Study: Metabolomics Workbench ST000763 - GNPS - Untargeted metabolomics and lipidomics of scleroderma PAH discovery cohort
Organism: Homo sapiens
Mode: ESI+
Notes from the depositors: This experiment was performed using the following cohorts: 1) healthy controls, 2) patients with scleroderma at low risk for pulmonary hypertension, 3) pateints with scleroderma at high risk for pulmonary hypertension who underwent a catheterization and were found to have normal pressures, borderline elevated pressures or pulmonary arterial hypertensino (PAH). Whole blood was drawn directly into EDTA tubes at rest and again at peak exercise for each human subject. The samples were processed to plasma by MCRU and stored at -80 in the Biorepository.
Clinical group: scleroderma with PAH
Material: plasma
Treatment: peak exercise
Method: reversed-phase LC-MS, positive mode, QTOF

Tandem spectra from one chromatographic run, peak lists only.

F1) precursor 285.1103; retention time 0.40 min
Product m/z	Int.
104.9923	38
120.9660	471
186.9955	62
202.9689	995
241.0813	45
243.1086	31
285.1103	999

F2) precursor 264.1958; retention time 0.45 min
Product m/z	Int.
55.0212	29
58.0680	483
59.0518	29
73.0301	10
95.0480	10
113.0602	186
117.0906	13
139.0755	34
157.0874	30
175.1340	12
229.1425	31
246.1873	35
247.1538	190
264.1959	999

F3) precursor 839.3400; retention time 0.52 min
Product m/z	Int.
425.1363	320
453.1671	999
839.3405	125

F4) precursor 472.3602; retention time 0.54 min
Product m/z	Int.
119.0868	53
121.1036	50
133.0895	66
169.1200	50
172.1147	34
173.1389	34
175.1484	68
177.1199	47
203.1447	37
209.1459	51
217.1795	52
241.2024	40
249.1805	41
251.2027	132
261.2180	31
263.2350	110
277.2181	113
279.2362	113
283.2170	33
293.2484	194
301.2146	90
337.2397	299
352.1912	73
367.2745	50
371.2381	93
373.3072	37
377.3055	38
383.2891	38
401.3063	232
401.3203	65
402.9917	39
415.2087	119
419.3129	491
437.3270	999
454.3053	55
455.3356	876

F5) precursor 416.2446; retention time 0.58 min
Product m/z	Int.
91.0546	27
107.0861	25
117.0704	23
119.0860	999
120.0892	625
133.0646	23
135.0803	75
136.0839	46
282.1419	22

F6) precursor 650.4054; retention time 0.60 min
Product m/z	Int.
119.0861	56
135.0828	14
203.1422	12
219.1737	504
235.1798	359
236.1355	42
236.1821	257
281.1379	17
415.2106	247
432.2391	106
437.1939	92
438.1916	11
453.1720	44
454.1601	26
650.4042	999

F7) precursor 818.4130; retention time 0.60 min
Product m/z	Int.
119.0857	108
135.0807	30
281.1375	56
387.1799	264
404.2057	149
415.2111	999
432.2377	487
818.4091	275

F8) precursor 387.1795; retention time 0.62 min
Product m/z	Int.
69.0354	13
77.0398	20
79.0549	15
93.0706	19
103.0542	13
105.0703	611
119.0502	21
121.0649	111
129.0546	15
133.0651	21
147.0646	22
175.0148	121
227.0486	13
231.0776	23
267.1237	45
275.0664	32
281.1030	21
331.1311	305
369.1684	22
369.2119	18
387.1841	999

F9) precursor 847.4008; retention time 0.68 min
Product m/z	Int.
119.0858	161
120.0891	53
135.0806	56
281.1386	102
282.1418	52
295.1181	29
397.2006	22
398.2043	25
415.2104	999
416.2150	978
432.2373	438
433.2419	433

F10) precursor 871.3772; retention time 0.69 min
Product m/z	Int.
437.1932	44
453.1687	115
454.1708	241
455.1684	857
456.1697	999
457.1710	571
871.3766	444

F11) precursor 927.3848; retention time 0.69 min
Product m/z	Int.
453.1596	115
513.1793	999
867.3591	312
927.3807	467

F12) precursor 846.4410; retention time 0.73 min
Product m/z	Int.
119.0864	113
135.0813	41
281.1395	101
295.1185	26
397.2024	30
415.2113	999
432.2382	316
846.4407	128

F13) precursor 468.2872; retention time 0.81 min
Product m/z	Int.
55.0580	8
83.0878	25
100.1135	290
133.0848	7
184.0748	14
187.1149	7
239.1514	15
283.1779	17
313.1184	10
331.1277	19
369.1999	7
387.3243	8
389.3600	10
395.1008	25
415.3277	11
433.3258	20
433.3623	10
450.3438	9
451.1651	65
451.3682	20
468.2892	999

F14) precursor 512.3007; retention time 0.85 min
Product m/z	Int.
83.0869	29
89.0592	8
100.1136	220
115.0734	17
119.0856	21
133.0662	22
133.0829	38
143.1583	39
144.1551	13
177.1082	18
279.1235	39
283.1757	65
294.1084	22
327.2019	86
331.1303	24
333.1379	12
361.2401	12
389.1967	10
389.3104	14
395.1711	16
397.1193	16
413.1981	69
413.2470	10
415.2104	30
435.1584	39
437.1871	10
441.3329	10
449.3688	10
452.1658	26
453.1686	50
459.3453	16
495.1903	11
495.2239	80
495.3684	25
495.3983	43
512.3026	999

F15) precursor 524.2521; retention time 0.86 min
Product m/z	Int.
331.1339	107
377.0912	38
387.1971	67
395.1021	172
433.1511	71
450.1495	20
451.1650	999
507.2274	59
524.2572	183

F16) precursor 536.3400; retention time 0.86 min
Product m/z	Int.
83.0882	15
100.1138	99
119.0854	32
135.0796	12
139.1253	12
165.0336	8
205.1631	7
223.1744	9
251.1893	8
251.1978	12
277.2167	9
281.0505	13
377.2682	18
393.0963	24
395.1015	46
399.1778	8
399.1991	10
437.2485	26
437.3704	20
438.1999	8
451.1722	54
454.1765	74
476.1512	11
483.3780	20
501.2504	7
501.3569	13
501.3898	81
501.4189	11
518.3860	25
519.1407	18
519.1718	10
519.2266	134
519.3571	7
519.4021	29
534.6180	12
536.3361	999

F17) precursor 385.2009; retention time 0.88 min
Product m/z	Int.
105.0711	22
133.0651	999
235.1358	32
251.1272	527
269.0750	24
296.1001	40
325.1703	34
332.2734	34
339.1046	93
339.1959	36

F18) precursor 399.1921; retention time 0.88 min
Product m/z	Int.
55.0560	23
83.0508	49
100.1126	36
119.0843	259
129.0595	21
133.0661	41
175.0157	69
199.0744	97
220.1241	21
227.0467	102
235.1468	74
256.9617	48
264.1231	26
283.1086	26
287.0651	209
299.1642	80
338.9672	155
343.1302	999
364.2859	20
381.1257	26
381.1381	98
381.9704	21
399.1970	919

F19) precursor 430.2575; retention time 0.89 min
Product m/z	Int.
88.0759	134
88.1133	339
100.1138	23
105.0701	39
111.0426	21
115.0763	35
119.0858	40
129.0525	19
133.0645	960
251.1280	599
263.1272	109
279.1227	316
385.2040	124
395.1876	62
412.2686	35
413.1963	583
413.2371	20
430.2611	999

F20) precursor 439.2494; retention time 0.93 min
Product m/z	Int.
59.0622	23
83.0499	31
88.1115	25
107.0862	27
111.0435	42
117.0706	26
119.0857	999
133.0644	144
261.1115	539
263.1249	83
305.1346	42
305.1787	98
319.1559	28
321.2529	29
340.1923	47
375.3124	35
375.3378	24
379.1482	24
385.3110	128
403.3220	129
421.3031	30
421.3353	206
439.2499	988

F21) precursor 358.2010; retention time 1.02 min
Product m/z	Int.
59.0642	17
91.0555	63
100.1140	13
149.0222	163
152.0609	11
165.0680	9
167.0882	9
173.1298	30
196.9218	8
205.0855	88
215.0264	10
223.1359	7
228.0910	9
229.0389	11
233.0364	11
239.0703	17
256.9626	61
258.1280	7
281.2130	15
285.1101	15
309.2044	17
313.1446	292
323.2582	10
341.0954	344
341.1674	11
341.2665	11
358.2018	999

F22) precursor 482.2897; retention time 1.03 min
Product m/z	Int.
83.0897	35
100.1130	401
131.0876	32
161.1330	31
184.0748	124
185.1330	35
187.1442	27
195.1354	34
209.1562	35
223.1666	31
277.2188	29
279.2325	177
283.1699	69
297.1544	60
313.2471	31
315.2446	49
319.2622	50
329.2437	50
331.2668	50
369.3201	53
383.3416	74
387.3189	124
391.3449	27
393.3201	34
401.3401	208
411.3268	288
419.3361	35
419.3487	69
426.1177	64
429.3364	574
437.2383	33
447.3456	877
464.3262	52
465.3158	49
465.3553	786
482.2932	999

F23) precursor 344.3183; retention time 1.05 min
Product m/z	Int.
88.1141	33
98.9847	80
152.0615	41
168.0576	23
174.9910	76
215.0294	58
233.0362	31
251.0004	110
251.0398	24
295.2306	55
309.2384	22
309.2843	37
327.0077	227
327.0760	999
327.2025	66
327.2332	24
344.3152	89

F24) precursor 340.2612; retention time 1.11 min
Product m/z	Int.
59.0605	25
74.0984	999
84.0852	39
88.1099	39
98.9781	46
98.9868	21
100.1114	43
102.0945	38
102.1274	54
103.1275	33
158.9964	40
205.0989	23
213.1195	23
227.0501	24
228.0480	81
239.1328	50
241.1521	50
253.1675	51
257.1686	26
267.1709	26
284.1095	54
305.2454	37
323.2136	67
323.2622	39
340.2617	781

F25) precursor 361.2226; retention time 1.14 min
Product m/z	Int.
59.0619	41
81.0687	21
88.1136	47
105.0336	32
106.0419	24
110.1027	24
111.0072	121
129.0182	560
139.0029	134
157.0210	39
163.0762	127
164.0780	203
185.0792	999
210.1576	45
213.0779	51
234.1798	83
240.9874	321
256.9954	111
259.1534	685
287.1508	78
301.0449	120
301.1299	66
301.1396	241
301.1590	47
344.1482	122
344.1647	21

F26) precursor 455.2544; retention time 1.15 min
Product m/z	Int.
59.0629	529
100.1104	22
119.0850	30
279.1217	25
319.2559	19
337.2099	19
391.3538	18
395.3640	33
401.3469	38
419.3534	22
438.3477	13
455.2560	999

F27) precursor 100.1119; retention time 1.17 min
Product m/z	Int.
53.0421	42
55.0577	999
83.0875	724
100.1139	608

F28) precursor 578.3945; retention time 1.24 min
Product m/z	Int.
104.1079	21
184.0726	140
451.1617	24
502.3286	57
520.3394	999
561.2755	20
578.3915	135

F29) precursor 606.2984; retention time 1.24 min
Product m/z	Int.
88.1127	6
104.1075	42
184.0721	30
192.1442	8
236.9949	5
288.2432	21
296.0590	9
311.0275	8
367.1897	20
451.1572	8
496.1656	5
496.1917	45
507.2384	13
507.3258	8
519.2272	8
526.4222	5
526.4481	13
546.3116	5
547.2225	198
548.3252	59
548.3470	28
550.2626	8
553.4356	8
588.2388	8
589.4255	6
606.2904	999

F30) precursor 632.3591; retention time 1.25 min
Product m/z	Int.
59.0635	12
83.0872	9
100.1121	54
104.1096	7
119.0844	44
177.1109	5
184.0746	23
237.1686	6
265.1130	18
399.1840	13
413.1503	5
415.2645	5
461.2880	19
469.2280	22
477.2207	14
499.1177	11
518.7227	17
526.1777	9
527.3325	14
533.2557	113
533.3260	12
542.1439	35
544.3375	62
545.3451	127
570.1500	6
570.1735	21
573.1635	6
573.1854	9
574.3451	9
614.1463	16
614.1715	9
614.8924	16
632.3589	999

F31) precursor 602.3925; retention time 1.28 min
Product m/z	Int.
104.1062	22
184.0720	107
526.3306	51
544.3398	999
602.3921	128

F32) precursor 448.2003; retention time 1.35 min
Product m/z	Int.
129.0175	57
139.0026	38
157.0122	46
185.0817	84
213.0736	28
217.0352	37
223.0524	79
259.1534	59
269.1379	26
271.2065	31
273.0969	57
279.1152	42
319.0494	64
329.1607	197
335.1767	48
361.2234	60
375.1134	161
403.2332	359
431.1757	999

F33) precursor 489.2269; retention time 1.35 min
Product m/z	Int.
59.0634	241
87.0943	10
105.0726	27
119.0859	19
120.0854	11
121.0654	9
133.0692	20
135.0831	30
249.0975	7
249.1124	15
250.1121	7
310.1776	8
319.1820	12
415.1995	9
415.2167	9
416.2171	24
418.3835	9
431.1748	96
454.3424	9
472.2804	67
472.4049	28
489.2278	999

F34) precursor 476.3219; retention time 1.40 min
Product m/z	Int.
74.0979	540
223.0520	25
243.0211	30
308.1173	25
375.1121	31
419.0984	25
429.7964	21
431.1747	944
435.1168	90
459.2796	48
459.3584	79
476.3199	999

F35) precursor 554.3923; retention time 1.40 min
Product m/z	Int.
184.0727	426
413.2700	69
478.3246	31
496.3412	999
501.3919	39
519.4056	57
537.4143	47
554.3917	219

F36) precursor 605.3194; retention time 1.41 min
Product m/z	Int.
59.0627	73
104.1094	16
184.0748	67
185.0737	26
317.1779	252
365.2734	20
377.2058	25
529.3379	20
539.3080	20
545.3736	58
545.3946	29
546.3456	30
547.3559	431
605.3199	999

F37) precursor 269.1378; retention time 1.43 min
Product m/z	Int.
55.0600	117
57.0751	238
59.0606	404
81.0784	189
98.9855	209
126.0974	265
138.9958	62
139.0064	402
157.0091	395
163.1415	67
168.0690	68
170.0850	274
185.1649	215
209.1573	228
251.2014	999
252.1639	250

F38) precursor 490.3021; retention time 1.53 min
Product m/z	Int.
88.0766	188
88.1133	999

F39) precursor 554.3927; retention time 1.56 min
Product m/z	Int.
104.1077	27
184.0734	132
478.3295	82
496.3402	999
554.3943	133

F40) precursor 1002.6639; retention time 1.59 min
Product m/z	Int.
104.1077	6
459.2430	10
496.3406	94
497.3364	8
510.3603	8
518.3231	75
534.2955	19
754.9784	6
991.6711	302
992.6758	29
1002.6571	999
